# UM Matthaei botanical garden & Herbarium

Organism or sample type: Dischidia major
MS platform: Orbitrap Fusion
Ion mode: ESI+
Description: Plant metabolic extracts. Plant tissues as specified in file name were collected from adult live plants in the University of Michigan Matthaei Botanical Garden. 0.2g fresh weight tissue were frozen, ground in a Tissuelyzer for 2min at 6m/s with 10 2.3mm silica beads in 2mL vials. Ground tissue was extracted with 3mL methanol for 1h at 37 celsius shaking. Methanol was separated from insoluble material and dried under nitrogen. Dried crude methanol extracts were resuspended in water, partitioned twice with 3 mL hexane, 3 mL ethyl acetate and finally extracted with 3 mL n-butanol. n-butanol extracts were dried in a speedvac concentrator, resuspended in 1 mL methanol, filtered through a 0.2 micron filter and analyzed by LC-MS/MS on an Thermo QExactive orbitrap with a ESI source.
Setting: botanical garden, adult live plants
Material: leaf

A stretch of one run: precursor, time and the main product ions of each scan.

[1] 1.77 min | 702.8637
226.951 (100.0); 362.926 (19.1); 158.964 (16.1); 90.977 (10.6); 430.913 (5.7); 294.939 (5.6)

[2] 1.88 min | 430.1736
430.170 (100.0); 136.062 (70.4); 412.160 (37.4); 250.107 (19.1); 232.097 (17.5); 325.098 (7.0); 274.081 (5.2); 150.055 (4.8); 244.070 (3.5); 85.029 (2.9); 268.121 (2.8); 268.098 (2.6); 151.058 (2.6); 202.086 (2.1); 178.049 (1.6)

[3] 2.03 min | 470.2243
429.209 (100.0); 131.070 (16.7); 159.102 (16.7); 141.091 (14.9); 470.222 (8.2); 293.124 (6.7); 231.843 (5.1); 133.049 (4.7); 115.040 (4.6); 117.010 (4.4); 214.775 (4.4); 141.821 (4.0)

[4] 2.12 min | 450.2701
207.138 (100.0); 392.161 (76.9); 225.149 (40.2); 189.127 (35.5); 409.115 (34.6); 450.267 (31.4); 243.160 (22.4); 235.168 (21.8); 156.103 (21.8); 265.138 (18.1); 136.851 (16.3); 82.876 (16.2)

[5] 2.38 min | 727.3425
133.050 (100.0); 115.039 (90.2); 145.049 (45.4); 295.102 (37.0); 223.118 (30.9); 163.060 (28.9); 296.105 (24.9); 259.082 (24.5); 134.053 (20.9); 116.043 (19.7); 150.076 (19.2); 224.121 (18.5); 260.085 (13.5); 127.039 (13.3); 374.132 (12.0); 146.053 (10.0); 164.064 (8.8); 372.187 (6.6)

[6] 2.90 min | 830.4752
209.154 (100.0); 227.164 (12.2); 191.143 (10.4); 371.207 (5.4); 167.144 (5.4); 173.133 (4.9); 121.102 (4.6); 153.091 (4.5); 163.149 (3.7); 151.112 (3.4); 682.588 (2.4); 133.101 (2.4); 109.102 (2.1); 274.940 (2.1); 615.319 (2.1); 565.939 (2.1)

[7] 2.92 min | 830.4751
209.154 (100.0); 191.143 (15.9); 227.164 (11.3); 173.132 (4.2); 121.101 (4.1); 371.208 (3.7); 163.149 (3.5); 167.144 (3.3); 133.102 (3.3); 151.112 (2.6); 153.091 (2.6); 135.117 (2.4)

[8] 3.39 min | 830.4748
209.154 (100.0); 191.143 (12.5); 227.164 (11.5); 371.206 (6.5); 167.143 (4.7); 151.112 (3.9); 173.133 (3.7); 121.101 (3.3); 353.195 (2.9); 163.148 (2.6); 133.101 (2.1)

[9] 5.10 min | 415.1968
415.194 (100.0); 235.133 (45.4); 217.123 (42.1); 253.143 (35.3); 211.133 (27.9); 127.039 (27.3); 193.122 (20.8); 143.070 (16.7); 169.122 (14.8); 147.117 (13.4); 189.127 (12.4); 207.138 (9.9); 175.112 (9.9); 121.065 (9.8); 187.060 (9.7); 111.081 (8.8); 109.029 (8.0); 397.186 (7.7)

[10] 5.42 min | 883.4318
883.429 (100.0); 207.065 (21.0); 177.055 (12.8); 253.143 (9.0); 191.070 (8.3); 747.337 (7.1)

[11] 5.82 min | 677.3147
177.055 (100.0); 677.310 (98.5); 339.108 (15.3); 589.302 (10.5); 145.030 (8.1); 416.495 (7.8); 191.070 (7.4); 432.659 (7.2); 168.910 (6.8); 96.949 (5.1)

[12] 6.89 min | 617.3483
195.099 (100.0); 207.099 (79.1); 283.151 (48.9); 237.109 (46.0); 177.088 (36.7); 253.141 (34.5); 223.130 (27.8); 165.089 (24.6); 269.136 (24.5); 313.162 (22.3); 225.109 (18.9); 271.152 (17.2); 239.125 (16.2); 255.120 (11.1); 301.160 (8.2); 75.045 (7.3); 211.130 (5.7); 403.205 (5.5)
